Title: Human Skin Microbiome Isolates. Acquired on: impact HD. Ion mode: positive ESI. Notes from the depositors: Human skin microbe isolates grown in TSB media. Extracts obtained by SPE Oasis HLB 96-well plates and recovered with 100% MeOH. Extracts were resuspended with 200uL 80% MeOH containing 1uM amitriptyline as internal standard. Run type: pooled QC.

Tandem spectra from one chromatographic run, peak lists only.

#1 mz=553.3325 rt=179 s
360.184 (13), 327.203 (18), 326.197 (100), 263.126 (24), 230.141 (17), 229.140 (85), 211.129 (14), 200.124 (25), 171.058 (17), 155.099 (10), 155.062 (11), 143.060 (10), 129.079 (21), 127.064 (25), 120.056 (10), 86.070 (18), 86.034 (12), 70.038 (15)

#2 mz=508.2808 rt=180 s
365.211 (38), 338.214 (19), 337.213 (73), 261.110 (27), 252.119 (32), 245.114 (23), 244.151 (83), 233.116 (35), 230.143 (24), 229.140 (100), 226.140 (22), 217.118 (73), 183.132 (34), 155.062 (46), 136.053 (94), 129.080 (28), 120.058 (43), 70.036 (28)

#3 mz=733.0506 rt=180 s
645.014 (4), 644.010 (36), 641.001 (4), 623.035 (15), 622.029 (100), 602.023 (12), 397.021 (5), 386.016 (14), 377.010 (56), 223.034 (3), 189.071 (3), 171.060 (4), 167.003 (17), 148.992 (28), 130.979 (38), 129.079 (4), 112.967 (3), 70.036 (5)

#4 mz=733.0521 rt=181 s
697.985 (4), 645.011 (4), 644.009 (37), 640.997 (4), 623.031 (12), 622.028 (100), 602.022 (11), 397.022 (4), 386.013 (17), 377.009 (49), 171.058 (4), 167.004 (14), 148.992 (36), 130.979 (49), 129.079 (5), 127.064 (5), 115.013 (5), 86.069 (6)

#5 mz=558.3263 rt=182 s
361.186 (19), 360.183 (100), 264.132 (22), 263.126 (97), 195.097 (6), 186.106 (6), 183.131 (5), 171.130 (10), 155.060 (8), 130.980 (9), 129.080 (8), 127.063 (8), 126.031 (6), 120.057 (7), 110.047 (7), 86.070 (5), 84.054 (6), 70.037 (13)

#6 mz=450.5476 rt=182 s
223.032 (38), 213.103 (10), 206.022 (16), 205.021 (86), 187.009 (70), 167.004 (29), 159.057 (17), 150.988 (11), 148.992 (100), 130.980 (98), 129.078 (12), 120.056 (11), 115.063 (12), 112.966 (11), 110.047 (23), 86.073 (15), 84.052 (13), 70.036 (19)

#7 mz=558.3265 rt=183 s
361.187 (23), 360.183 (90), 264.129 (19), 263.126 (100), 217.116 (7), 195.097 (8), 171.130 (6), 171.057 (10), 155.060 (12), 148.991 (8), 136.056 (10), 129.081 (14), 127.065 (12), 126.033 (6), 120.058 (11), 115.061 (7), 110.048 (9), 70.036 (18)

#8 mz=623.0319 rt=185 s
623.031 (85), 558.015 (34), 541.007 (9), 540.004 (100), 477.986 (40), 475.990 (23), 457.978 (7), 455.983 (21), 415.967 (14), 413.971 (15), 395.960 (5), 393.964 (25), 351.952 (9), 333.940 (5), 331.945 (14), 290.916 (5), 289.932 (8), 269.925 (5)

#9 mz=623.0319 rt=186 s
623.032 (85), 558.015 (34), 541.008 (10), 540.004 (100), 477.986 (39), 475.990 (26), 457.979 (8), 455.983 (22), 415.967 (15), 413.971 (17), 393.964 (26), 373.956 (5), 353.947 (5), 351.952 (10), 331.945 (14), 290.916 (5), 289.932 (8), 269.925 (5)

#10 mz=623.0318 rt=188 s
623.031 (87), 558.015 (32), 541.006 (8), 540.004 (100), 477.985 (40), 475.990 (25), 457.979 (7), 455.983 (22), 415.967 (14), 413.971 (15), 393.964 (25), 373.957 (5), 353.949 (6), 351.952 (10), 333.941 (5), 331.945 (15), 289.932 (8), 269.925 (6)

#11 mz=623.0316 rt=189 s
623.031 (82), 558.015 (33), 541.008 (9), 540.004 (100), 477.985 (41), 475.990 (25), 457.979 (7), 455.983 (22), 415.966 (14), 413.971 (16), 395.960 (5), 393.964 (24), 351.952 (10), 331.945 (14), 329.949 (5), 290.916 (5), 289.933 (8), 269.925 (5)

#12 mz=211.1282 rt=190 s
211.128 (100), 183.130 (40), 166.104 (13), 155.134 (11), 154.054 (96), 153.045 (11), 139.110 (8), 138.106 (85), 132.988 (9), 130.979 (10), 123.001 (13), 114.068 (38), 112.002 (14), 110.048 (8), 98.034 (76), 86.069 (31), 72.015 (12), 70.037 (68)

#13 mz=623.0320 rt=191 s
623.032 (84), 558.015 (34), 541.007 (10), 540.004 (100), 477.986 (38), 475.990 (24), 457.979 (7), 455.983 (22), 415.966 (15), 413.971 (16), 393.965 (25), 373.957 (5), 353.948 (6), 351.952 (11), 331.945 (14), 290.916 (5), 289.932 (8), 269.924 (5)

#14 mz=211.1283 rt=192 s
211.128 (60), 194.103 (10), 183.131 (32), 155.134 (10), 154.053 (100), 153.044 (16), 138.107 (96), 135.003 (9), 134.038 (9), 130.978 (11), 127.064 (11), 123.001 (13), 114.068 (35), 98.036 (59), 92.993 (9), 86.069 (19), 72.015 (12), 70.036 (65)

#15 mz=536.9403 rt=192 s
389.177 (17), 326.162 (15), 264.129 (16), 263.126 (100), 240.120 (14), 227.144 (9), 226.140 (33), 217.117 (18), 209.075 (9), 197.111 (15), 169.115 (39), 166.068 (12), 136.053 (18), 129.080 (27), 120.058 (16), 116.048 (8), 84.053 (23), 70.036 (25)

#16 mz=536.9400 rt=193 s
389.179 (18), 264.130 (19), 263.126 (100), 245.114 (8), 240.119 (10), 226.140 (26), 217.120 (11), 197.112 (13), 181.080 (8), 169.115 (33), 166.069 (12), 155.060 (8), 136.054 (13), 129.080 (28), 120.058 (15), 110.047 (8), 84.054 (18), 70.036 (23)

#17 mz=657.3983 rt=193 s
459.256 (5), 361.189 (27), 360.184 (100), 264.130 (10), 263.126 (58), 199.129 (17), 199.090 (5), 197.111 (9), 189.072 (5), 171.130 (7), 171.057 (9), 169.116 (6), 155.061 (7), 143.060 (4), 129.079 (5), 120.058 (7), 84.053 (4), 70.037 (11)

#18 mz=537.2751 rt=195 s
389.182 (17), 326.160 (19), 264.131 (25), 263.126 (100), 258.134 (13), 245.114 (13), 226.140 (39), 217.117 (12), 197.112 (25), 181.081 (13), 171.056 (15), 169.115 (40), 136.053 (28), 129.081 (45), 120.058 (32), 115.062 (14), 84.054 (28), 70.036 (47)

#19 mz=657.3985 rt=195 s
361.186 (28), 360.183 (100), 264.132 (12), 263.126 (62), 226.101 (11), 199.130 (13), 199.090 (12), 189.071 (13), 181.080 (10), 171.056 (33), 169.113 (12), 155.062 (25), 143.062 (17), 129.079 (35), 127.063 (13), 120.059 (16), 86.033 (21), 70.037 (28)

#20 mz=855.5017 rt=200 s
855.499 (11), 644.013 (26), 496.312 (31), 398.242 (7), 397.237 (34), 361.189 (18), 360.183 (100), 298.166 (17), 296.181 (7), 268.120 (6), 263.127 (18), 197.112 (11), 171.057 (14), 155.062 (14), 127.064 (9), 120.059 (14), 86.034 (6), 70.036 (12)

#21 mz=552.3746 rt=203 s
552.374 (9), 439.281 (5), 324.215 (5), 263.125 (6), 230.143 (21), 229.140 (100), 226.141 (5), 212.132 (11), 211.128 (42), 205.023 (5), 184.134 (7), 183.132 (37), 171.056 (7), 129.080 (8), 120.058 (9), 110.047 (6), 86.069 (12), 70.036 (17)

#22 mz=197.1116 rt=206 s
197.111 (23), 169.114 (31), 154.054 (100), 153.047 (18), 150.950 (21), 141.116 (13), 132.937 (20), 126.056 (9), 124.996 (8), 124.089 (47), 116.963 (13), 112.003 (16), 110.048 (9), 100.051 (14), 98.949 (26), 98.034 (53), 72.052 (10), 70.036 (45)

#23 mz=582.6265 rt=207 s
558.014 (21), 377.183 (17), 326.161 (17), 264.128 (32), 263.126 (100), 244.119 (14), 226.140 (21), 189.071 (17), 169.114 (23), 166.067 (14), 148.990 (19), 129.080 (35), 127.062 (25), 120.057 (23), 115.063 (21), 110.047 (25), 86.069 (18), 70.036 (40)

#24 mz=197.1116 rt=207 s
197.113 (36), 169.113 (24), 154.053 (100), 153.044 (14), 150.949 (10), 141.118 (11), 134.976 (7), 132.936 (15), 125.051 (7), 124.999 (11), 124.089 (29), 123.068 (8), 116.963 (10), 100.051 (8), 98.950 (21), 98.034 (53), 72.052 (12), 70.036 (40)

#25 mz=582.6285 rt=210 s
558.014 (18), 266.151 (12), 264.128 (14), 263.126 (100), 226.142 (28), 211.125 (14), 171.055 (17), 169.116 (25), 150.988 (15), 136.053 (16), 130.981 (14), 129.080 (31), 127.065 (15), 120.057 (20), 110.048 (30), 102.031 (13), 86.033 (13), 70.036 (23)

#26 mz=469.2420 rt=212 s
377.007 (48), 327.665 (29), 263.126 (100), 245.114 (31), 231.113 (37), 226.141 (58), 217.118 (37), 169.113 (76), 148.991 (54), 136.053 (62), 130.979 (88), 129.079 (99), 120.058 (70), 116.046 (30), 115.063 (52), 110.047 (51), 84.053 (62), 70.036 (64)

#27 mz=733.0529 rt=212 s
644.010 (44), 623.032 (17), 622.030 (100), 602.023 (11), 386.014 (18), 377.010 (56), 263.127 (9), 223.033 (5), 189.070 (6), 171.058 (6), 167.003 (19), 148.991 (33), 130.979 (42), 129.079 (6), 127.064 (7), 120.058 (11), 115.012 (5), 70.036 (11)

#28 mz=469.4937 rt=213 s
389.216 (35), 266.147 (62), 263.126 (90), 259.016 (39), 231.109 (44), 226.139 (57), 217.117 (33), 171.056 (33), 167.004 (34), 148.993 (83), 136.055 (43), 130.980 (71), 129.080 (100), 120.058 (62), 110.046 (65), 102.030 (40), 84.053 (83), 70.037 (80)

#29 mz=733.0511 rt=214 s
645.022 (6), 644.010 (43), 623.032 (19), 622.030 (100), 602.024 (10), 386.013 (16), 377.008 (53), 263.125 (10), 171.057 (8), 169.115 (6), 167.003 (23), 148.991 (35), 130.979 (59), 129.080 (6), 127.064 (8), 120.057 (11), 86.033 (5), 70.036 (7)

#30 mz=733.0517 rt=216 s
645.018 (5), 644.011 (42), 623.034 (16), 622.027 (100), 602.018 (11), 386.014 (12), 377.009 (51), 263.126 (8), 189.070 (6), 171.059 (7), 169.114 (8), 167.004 (11), 155.063 (6), 148.992 (31), 130.979 (39), 129.080 (6), 120.057 (7), 70.036 (5)

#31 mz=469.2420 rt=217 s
389.211 (22), 266.148 (44), 263.126 (100), 231.111 (31), 226.141 (49), 223.033 (31), 169.114 (44), 167.005 (28), 166.068 (30), 148.992 (56), 136.053 (44), 130.979 (63), 129.078 (77), 120.058 (45), 110.046 (67), 84.055 (41), 84.018 (24), 70.036 (46)

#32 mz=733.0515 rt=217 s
645.016 (8), 644.012 (56), 623.033 (18), 622.029 (100), 602.022 (11), 386.015 (8), 377.010 (64), 263.129 (9), 171.058 (8), 167.004 (15), 155.060 (8), 148.991 (31), 130.980 (39), 129.079 (11), 127.064 (8), 120.058 (9), 86.032 (8), 70.036 (8)

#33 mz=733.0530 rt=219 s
645.019 (5), 644.013 (36), 623.030 (12), 622.029 (100), 602.022 (10), 386.017 (6), 377.010 (35), 263.126 (6), 227.091 (5), 199.092 (5), 171.058 (11), 167.003 (11), 148.992 (23), 130.980 (37), 129.080 (5), 127.066 (6), 120.057 (6), 70.036 (9)

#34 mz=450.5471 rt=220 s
405.033 (15), 265.046 (17), 223.033 (87), 217.120 (16), 206.025 (16), 205.020 (100), 187.010 (86), 186.107 (28), 167.002 (43), 150.985 (24), 148.991 (95), 136.054 (31), 130.979 (77), 129.081 (33), 120.057 (24), 112.967 (22), 110.047 (48), 84.051 (25)

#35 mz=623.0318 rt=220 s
623.031 (84), 558.014 (35), 541.006 (9), 540.003 (100), 477.985 (38), 475.989 (24), 457.979 (7), 455.983 (22), 415.967 (14), 413.971 (16), 395.961 (5), 393.964 (25), 351.952 (9), 331.945 (13), 290.916 (5), 289.932 (7), 287.936 (5), 269.924 (5)

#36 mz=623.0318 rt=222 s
623.032 (76), 558.015 (33), 541.007 (9), 540.004 (100), 477.985 (38), 475.990 (25), 457.980 (7), 455.983 (21), 415.967 (14), 413.971 (17), 393.965 (27), 373.957 (5), 353.947 (5), 351.951 (11), 331.945 (14), 329.949 (5), 289.932 (7), 269.926 (5)

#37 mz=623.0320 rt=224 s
623.031 (83), 558.015 (34), 541.007 (9), 540.004 (100), 477.985 (39), 475.990 (25), 457.979 (7), 455.983 (20), 415.966 (14), 413.971 (16), 393.964 (25), 373.956 (5), 353.947 (6), 351.952 (11), 331.945 (13), 290.915 (5), 289.932 (9), 269.925 (6)

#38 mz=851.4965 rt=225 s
644.008 (29), 607.308 (13), 551.286 (14), 550.285 (38), 442.304 (18), 441.303 (43), 438.200 (23), 437.198 (100), 409.202 (46), 338.128 (36), 324.220 (19), 231.155 (79), 211.128 (34), 197.112 (14), 183.131 (26), 169.115 (63), 86.070 (27), 70.037 (13)

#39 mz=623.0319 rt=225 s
623.032 (80), 558.015 (33), 541.007 (9), 540.004 (100), 477.986 (41), 475.991 (24), 457.980 (7), 455.983 (23), 415.967 (15), 413.971 (16), 393.964 (25), 353.948 (5), 351.951 (11), 331.946 (14), 291.929 (5), 290.916 (6), 289.933 (8), 269.925 (5)

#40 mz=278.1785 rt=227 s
278.178 (35), 233.118 (75), 218.093 (73), 217.086 (12), 205.084 (55), 204.076 (31), 203.069 (31), 193.084 (15), 192.074 (25), 191.068 (100), 179.067 (37), 178.060 (31), 155.065 (37), 129.047 (23), 117.046 (62), 115.030 (13), 105.045 (52), 91.028 (42)

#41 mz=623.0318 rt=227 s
623.031 (87), 558.015 (36), 541.006 (9), 540.004 (100), 477.985 (39), 475.990 (23), 457.978 (6), 455.983 (21), 415.966 (15), 413.971 (14), 393.964 (24), 353.947 (5), 351.952 (9), 331.944 (12), 291.928 (4), 290.916 (4), 289.932 (7), 269.925 (4)

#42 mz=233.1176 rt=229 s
233.118 (28), 218.093 (99), 217.085 (49), 215.070 (14), 205.084 (52), 204.076 (73), 203.069 (100), 202.061 (24), 192.075 (29), 191.068 (64), 178.060 (33), 155.065 (27), 141.048 (24), 130.979 (19), 117.045 (41), 115.030 (14), 105.045 (28), 91.028 (54)

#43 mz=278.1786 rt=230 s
278.178 (26), 233.118 (61), 218.093 (68), 217.086 (14), 205.084 (54), 204.077 (34), 203.069 (35), 193.083 (15), 192.074 (24), 191.068 (100), 179.067 (37), 178.059 (30), 155.065 (39), 129.047 (24), 117.046 (67), 115.031 (14), 105.045 (57), 91.028 (50)

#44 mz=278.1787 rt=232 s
278.178 (22), 233.118 (60), 218.094 (61), 217.085 (13), 205.085 (55), 204.076 (34), 203.069 (34), 193.083 (15), 192.074 (22), 191.068 (100), 179.067 (34), 178.060 (33), 155.065 (40), 129.048 (29), 117.046 (72), 115.030 (17), 105.045 (61), 91.028 (48)

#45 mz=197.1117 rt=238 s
197.112 (25), 180.086 (9), 169.116 (22), 155.057 (7), 154.054 (100), 153.046 (9), 150.947 (9), 141.117 (8), 132.936 (19), 124.996 (17), 124.089 (56), 116.961 (17), 98.949 (26), 98.034 (53), 92.994 (8), 89.990 (8), 72.052 (17), 70.036 (57)

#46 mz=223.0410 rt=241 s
214.971 (3), 210.993 (9), 209.996 (14), 208.996 (100), 208.018 (7), 207.016 (62), 196.960 (6), 194.979 (3), 192.983 (7), 191.984 (10), 190.984 (68), 189.005 (3), 180.962 (3), 169.016 (9), 151.004 (8), 132.991 (4), 91.030 (3), 73.018 (6)

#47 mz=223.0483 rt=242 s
214.970 (4), 210.994 (10), 209.996 (12), 208.996 (100), 208.017 (6), 207.016 (57), 196.959 (7), 192.981 (6), 191.984 (8), 190.984 (65), 189.004 (4), 170.996 (3), 169.016 (12), 162.951 (3), 151.004 (7), 132.993 (4), 91.031 (3), 73.018 (5)

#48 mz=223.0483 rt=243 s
214.971 (6), 210.994 (7), 209.997 (11), 208.996 (100), 208.018 (5), 207.016 (53), 198.976 (3), 196.959 (6), 194.979 (3), 192.982 (5), 191.983 (8), 190.984 (61), 189.005 (3), 169.016 (11), 151.003 (5), 132.992 (4), 91.031 (3), 73.018 (6)

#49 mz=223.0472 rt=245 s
210.993 (11), 209.997 (9), 208.995 (100), 208.016 (7), 207.017 (77), 198.937 (4), 196.959 (9), 194.978 (5), 192.980 (5), 190.983 (71), 169.015 (11), 164.965 (5), 151.003 (13), 148.994 (6), 132.990 (5), 130.979 (7), 98.949 (6), 73.019 (6)

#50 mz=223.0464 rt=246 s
210.992 (13), 209.999 (14), 208.995 (100), 208.023 (7), 207.016 (68), 196.958 (11), 195.086 (6), 192.980 (6), 191.984 (10), 190.983 (86), 177.071 (6), 169.015 (20), 154.999 (5), 151.004 (8), 148.992 (7), 130.979 (9), 98.950 (6), 73.017 (7)

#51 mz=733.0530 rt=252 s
645.013 (9), 644.010 (83), 640.997 (6), 623.039 (9), 622.029 (100), 602.020 (8), 386.016 (9), 378.003 (5), 377.009 (42), 300.107 (5), 169.000 (5), 167.002 (7), 150.987 (9), 148.993 (40), 130.980 (31), 129.080 (6), 115.012 (5), 86.034 (5)

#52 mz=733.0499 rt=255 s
645.012 (12), 644.011 (88), 623.032 (16), 622.031 (100), 602.024 (12), 386.016 (19), 377.010 (56), 376.714 (5), 263.127 (14), 199.093 (5), 171.062 (7), 169.000 (5), 167.004 (18), 155.062 (8), 150.987 (10), 148.991 (34), 130.980 (37), 112.966 (10)

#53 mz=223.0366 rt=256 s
214.968 (12), 209.995 (22), 208.996 (100), 207.017 (65), 192.984 (11), 190.984 (55), 169.015 (24), 149.001 (42), 138.991 (16), 135.991 (11), 134.975 (11), 130.980 (36), 116.963 (12), 112.967 (20), 98.950 (22), 82.952 (14)

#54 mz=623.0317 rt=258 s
623.031 (86), 558.015 (34), 541.006 (9), 540.004 (100), 477.985 (38), 475.990 (24), 457.979 (6), 455.983 (22), 415.966 (15), 413.970 (16), 395.960 (5), 393.964 (25), 351.951 (10), 331.945 (12), 291.927 (5), 290.916 (5), 289.932 (8), 269.925 (5)

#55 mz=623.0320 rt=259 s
623.031 (82), 558.015 (35), 541.006 (9), 540.004 (100), 477.986 (38), 475.990 (24), 457.979 (7), 455.983 (21), 415.967 (15), 413.971 (17), 393.964 (25), 351.952 (10), 331.945 (14), 329.950 (6), 290.916 (5), 289.932 (8), 287.937 (6), 269.925 (6)

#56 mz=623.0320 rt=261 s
623.031 (86), 558.016 (32), 541.006 (10), 540.004 (100), 477.986 (39), 475.990 (24), 457.978 (6), 455.983 (21), 415.967 (13), 413.971 (14), 393.964 (24), 373.957 (5), 353.947 (5), 351.952 (9), 331.945 (13), 289.932 (9), 287.938 (5), 269.925 (5)

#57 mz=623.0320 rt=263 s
623.031 (84), 558.015 (35), 541.007 (9), 540.004 (100), 477.986 (40), 475.990 (24), 457.980 (8), 455.983 (23), 415.967 (15), 413.971 (16), 393.964 (26), 353.948 (5), 351.952 (9), 331.945 (14), 290.917 (5), 289.932 (8), 287.936 (5), 269.924 (6)

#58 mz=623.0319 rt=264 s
623.032 (80), 558.015 (31), 541.006 (9), 540.004 (100), 477.986 (38), 475.991 (24), 457.979 (7), 455.983 (21), 415.966 (13), 413.971 (15), 395.960 (5), 393.965 (25), 353.949 (5), 351.953 (9), 331.944 (12), 329.949 (5), 289.932 (9), 269.924 (5)

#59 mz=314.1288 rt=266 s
286.096 (8), 270.090 (2), 269.087 (13), 268.084 (100), 256.250 (2), 240.090 (2), 213.095 (2), 212.091 (13), 185.097 (1), 184.094 (7)

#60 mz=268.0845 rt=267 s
268.085 (100), 240.088 (7), 213.094 (5), 212.091 (54), 197.111 (4), 196.096 (4), 185.097 (16), 184.094 (78), 167.002 (4), 156.061 (5), 148.992 (15), 130.979 (19), 107.061 (3), 98.950 (5)

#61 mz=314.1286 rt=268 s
286.096 (7), 270.093 (2), 269.088 (13), 268.084 (100), 256.252 (2), 213.094 (2), 212.092 (14), 187.012 (1), 184.095 (8), 130.980 (2), 95.059 (1)

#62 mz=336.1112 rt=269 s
336.111 (100), 308.081 (5), 262.987 (3), 148.992 (4), 130.979 (7)

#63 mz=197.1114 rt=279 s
197.112 (37), 169.114 (19), 155.062 (9), 154.053 (100), 153.045 (12), 150.949 (8), 141.121 (13), 134.973 (9), 132.935 (7), 124.089 (39), 121.052 (9), 116.961 (11), 110.039 (6), 100.050 (11), 98.951 (24), 98.035 (66), 72.053 (15), 70.037 (44)

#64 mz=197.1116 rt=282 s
197.112 (31), 195.094 (10), 180.083 (7), 169.114 (20), 154.054 (100), 153.046 (15), 152.086 (9), 142.931 (11), 141.117 (17), 132.937 (9), 124.090 (44), 116.962 (7), 100.052 (17), 98.951 (11), 98.033 (30), 92.995 (11), 72.053 (17), 70.037 (55)

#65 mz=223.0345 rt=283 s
209.996 (13), 208.994 (100), 208.018 (30), 207.015 (64), 198.976 (12), 191.984 (20), 190.983 (78), 169.016 (24), 151.005 (14), 148.999 (13), 130.978 (24), 98.951 (14)

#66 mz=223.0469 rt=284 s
214.971 (6), 210.993 (7), 209.997 (8), 208.995 (100), 208.016 (11), 207.016 (73), 196.959 (4), 195.016 (4), 192.977 (7), 191.984 (9), 190.983 (55), 178.949 (4), 169.016 (11), 151.003 (11), 132.991 (4), 130.978 (6), 98.950 (4), 73.018 (5)

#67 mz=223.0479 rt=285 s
214.971 (5), 210.992 (8), 209.996 (9), 208.996 (100), 208.017 (7), 207.016 (58), 196.958 (6), 192.981 (7), 191.984 (6), 190.984 (68), 189.004 (4), 170.996 (5), 169.016 (14), 164.964 (3), 151.004 (9), 132.991 (5), 91.031 (3), 73.019 (5)

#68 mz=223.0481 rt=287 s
210.993 (10), 209.995 (13), 208.996 (100), 208.017 (4), 207.016 (54), 196.960 (6), 192.980 (5), 191.984 (8), 190.984 (63), 189.005 (3), 178.947 (3), 169.016 (14), 151.003 (12), 136.987 (3), 132.992 (4), 118.974 (3), 91.032 (4), 73.018 (5)

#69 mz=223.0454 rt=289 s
210.994 (12), 209.998 (9), 208.995 (100), 207.018 (51), 196.956 (7), 190.984 (56), 169.016 (14), 151.001 (10), 148.993 (10), 132.989 (9), 130.980 (15), 112.968 (8), 98.951 (12), 91.032 (10), 74.999 (7), 73.021 (10)

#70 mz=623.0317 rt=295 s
623.032 (83), 558.015 (34), 541.007 (9), 540.004 (100), 477.985 (39), 475.990 (25), 457.978 (7), 455.983 (23), 415.966 (15), 413.971 (16), 393.964 (27), 351.952 (10), 331.945 (14), 329.948 (5), 290.916 (5), 289.932 (8), 287.936 (5), 269.925 (6)

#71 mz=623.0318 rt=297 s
623.032 (80), 558.016 (32), 541.007 (9), 540.004 (100), 477.986 (40), 475.990 (23), 457.979 (7), 455.983 (21), 415.967 (14), 413.972 (15), 395.960 (5), 393.965 (25), 373.957 (5), 351.951 (9), 331.945 (12), 291.928 (5), 290.917 (5), 289.932 (8)

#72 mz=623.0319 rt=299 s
623.032 (80), 558.015 (34), 541.008 (9), 540.004 (100), 477.986 (40), 475.990 (24), 457.980 (7), 455.983 (22), 415.967 (14), 413.972 (18), 393.965 (25), 373.957 (5), 351.952 (9), 333.940 (5), 331.945 (13), 290.916 (5), 289.932 (9), 287.936 (5)

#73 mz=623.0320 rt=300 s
623.032 (83), 558.016 (32), 541.006 (9), 540.004 (100), 477.986 (38), 475.991 (23), 457.980 (7), 455.983 (21), 415.966 (14), 413.971 (15), 393.964 (24), 373.958 (5), 353.947 (5), 351.952 (9), 331.945 (13), 290.917 (5), 289.932 (7), 287.936 (5)

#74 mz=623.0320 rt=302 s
623.032 (76), 558.015 (34), 541.007 (9), 540.004 (100), 477.986 (39), 475.990 (22), 457.978 (6), 455.983 (20), 415.966 (14), 413.970 (15), 395.961 (5), 393.964 (23), 353.948 (6), 351.953 (10), 331.944 (13), 290.916 (5), 289.932 (7), 269.925 (6)
